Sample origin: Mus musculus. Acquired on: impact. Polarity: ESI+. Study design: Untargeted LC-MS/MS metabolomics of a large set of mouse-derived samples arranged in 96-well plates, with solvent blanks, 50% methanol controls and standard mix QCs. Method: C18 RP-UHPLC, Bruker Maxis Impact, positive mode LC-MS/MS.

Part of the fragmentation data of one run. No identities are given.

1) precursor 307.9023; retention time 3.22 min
70.067:8
83.061:9
84.081:21
86.097:12
103.054:18
104.053:7
110.071:100
111.073:8
120.080:65
121.084:9
129.102:41
130.064:17
136.074:19
139.085:9
142.066:6
159.091:34
170.059:7
176.116:7
195.090:7
202.104:8
224.119:6
253.164:8

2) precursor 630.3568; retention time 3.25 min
70.066:11
86.097:12
110.071:63
129.101:25
136.075:16
159.091:10
169.133:65
170.136:10
197.128:43
231.168:10
253.164:20
328.220:42
440.297:13
452.753:14
466.749:48
467.250:21
515.273:11
550.814:14
551.310:9
564.811:17
565.311:13
630.357:100

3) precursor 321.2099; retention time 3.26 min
72.082:22
84.081:51
86.096:9
112.087:13
115.086:11
120.080:69
129.102:61
173.127:13
185.102:20
197.126:7
213.134:21
214.131:7
230.159:7
239.149:100
240.151:13
241.128:7
242.124:6
256.176:30
258.156:6
286.149:10
312.203:6
313.198:8

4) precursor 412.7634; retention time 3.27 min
70.066:15
84.080:22
86.096:60
110.071:31
120.080:30
126.055:13
129.101:100
136.074:28
159.091:22
183.147:23
187.142:11
195.111:18
211.142:12
212.138:11
216.133:31
254.149:16
256.163:10
267.170:10
297.191:25
308.196:26
315.201:42
353.218:13

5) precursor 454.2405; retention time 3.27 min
70.066:13
84.081:16
86.096:45
110.071:83
120.080:100
129.101:47
136.075:19
141.101:21
143.117:10
156.076:91
169.096:28
185.164:26
187.143:46
213.158:10
215.137:15
235.113:10
255.142:16
284.121:15
296.133:14
326.180:11
405.195:11
423.232:13

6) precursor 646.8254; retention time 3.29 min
72.081:9
86.097:6
129.101:12
132.102:8
136.075:100
137.078:7
159.112:19
178.085:8
187.106:11
201.123:7
214.116:9
223.107:49
233.091:27
247.127:7
251.101:42
252.107:6
301.149:8
332.158:21
338.181:12
415.223:11
464.215:8
646.826:6

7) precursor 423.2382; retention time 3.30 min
84.081:26
86.097:17
104.052:13
110.071:13
113.070:16
120.080:20
129.102:100
130.105:5
136.075:12
141.101:5
159.090:10
161.073:8
186.123:13
187.071:6
187.142:11
189.069:8
201.122:6
215.136:6
218.149:10
253.163:5
294.167:6
301.115:5

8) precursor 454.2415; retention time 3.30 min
70.066:9
72.081:8
84.082:30
86.096:42
110.071:54
120.079:62
129.102:100
132.101:10
136.075:44
141.101:11
156.075:19
159.089:10
166.086:12
169.095:8
173.127:12
183.112:10
183.149:9
185.162:14
187.106:14
187.143:11
201.121:8
253.163:14

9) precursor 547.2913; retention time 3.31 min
84.080:16
86.096:71
102.055:22
110.070:21
120.080:29
129.101:100
136.075:41
141.101:18
142.122:19
150.058:18
155.079:21
159.091:16
173.090:19
183.147:47
187.143:30
197.127:21
203.101:54
211.142:28
215.140:18
226.152:26
231.097:42
325.183:31

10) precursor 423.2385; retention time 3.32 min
84.045:5
84.081:33
86.096:20
104.053:15
110.070:18
113.070:11
115.086:6
120.080:43
129.101:100
130.104:8
136.075:27
159.090:10
161.074:5
166.085:8
171.113:6
186.124:9
187.072:5
187.143:11
201.123:8
218.149:9
253.164:9
254.161:7

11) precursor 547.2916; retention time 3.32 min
70.067:12
84.082:19
86.097:56
110.071:22
120.080:38
129.102:100
130.105:12
136.075:38
141.101:14
150.057:13
155.080:13
159.092:18
173.091:15
183.148:33
186.125:12
187.142:15
197.127:15
203.101:26
215.137:14
231.097:16
240.132:17
325.187:15

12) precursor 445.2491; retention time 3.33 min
70.066:11
72.081:11
84.081:33
86.097:74
110.071:24
120.079:41
129.101:100
132.101:23
136.075:31
157.133:12
173.127:30
183.149:15
185.163:56
187.142:21
197.127:12
201.122:18
213.159:22
215.137:13
233.149:44
243.132:13
253.166:13
314.206:13
